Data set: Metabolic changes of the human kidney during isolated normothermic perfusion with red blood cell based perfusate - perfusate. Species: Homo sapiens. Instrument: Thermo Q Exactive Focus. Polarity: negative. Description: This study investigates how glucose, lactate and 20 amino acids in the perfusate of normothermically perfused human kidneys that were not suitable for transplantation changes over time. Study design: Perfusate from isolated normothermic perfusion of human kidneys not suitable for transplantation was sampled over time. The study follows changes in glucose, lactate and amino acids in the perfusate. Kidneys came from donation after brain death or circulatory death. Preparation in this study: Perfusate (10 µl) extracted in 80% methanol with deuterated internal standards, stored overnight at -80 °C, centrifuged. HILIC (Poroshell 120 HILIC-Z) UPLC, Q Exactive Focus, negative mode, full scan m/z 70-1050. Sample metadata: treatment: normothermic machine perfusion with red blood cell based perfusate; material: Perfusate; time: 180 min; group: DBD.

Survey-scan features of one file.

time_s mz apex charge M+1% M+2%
1164 192.911 5.6e5 - - -
1164 291.083 1.0e6 - - -
1165 288.073 2.3e6 - - -
1165 272.883 8.6e5 - - -
1173 289.103 2.7e5 - - -
1189 166.054 3.5e6 - - -
1194 247.990 4.1e5 - - -
1199 286.078 8.2e6 - - -
1206 172.958 1.0e6 - - -
1220 287.081 7.1e5 - - -
1222 235.953 9.6e5 - - -
1248 94.980 4.5e6 - - -
1305 117.928 4.4e5 - - -
1308 116.928 3.6e6 - - -
1330 135.971 3.9e5 - - -
1346 200.119 5.2e5 - - -
1350 186.103 1.7e6 - - -
1350 248.973 2.7e5 - - -
1368 149.072 3.7e5 - - -
1369 212.075 5.0e6 - - -
1369 349.073 3.4e5 - - -
1370 149.108 3.1e5 - - -
1370 216.853 1.1e6 - - -
1370 73.029 8.3e5 - - -
1370 163.087 4.1e5 - - -
1371 255.232 2.8e6 - - -
1371 82.030 2.3e6 1 5 -
1371 283.264 1.3e6 1 18 -
1371 136.891 5.0e5 - - -
1371 138.013 3.9e5 - - -
1372 134.894 1.8e6 - - -
1375 158.072 6.3e5 - - -
1375 133.077 3.7e5 - - -
1376 161.913 4.1e5 - - -
1378 256.236 4.5e5 - - -
1378 115.007 1.0e6 - - -
1378 147.092 9.3e5 1 9 -
1378 182.093 8.2e5 1 8 -
1378 213.078 5.4e5 - - -
1378 117.004 3.6e5 - - -
1378 109.040 3.4e5 - - -
1380 146.966 6.1e5 - - -
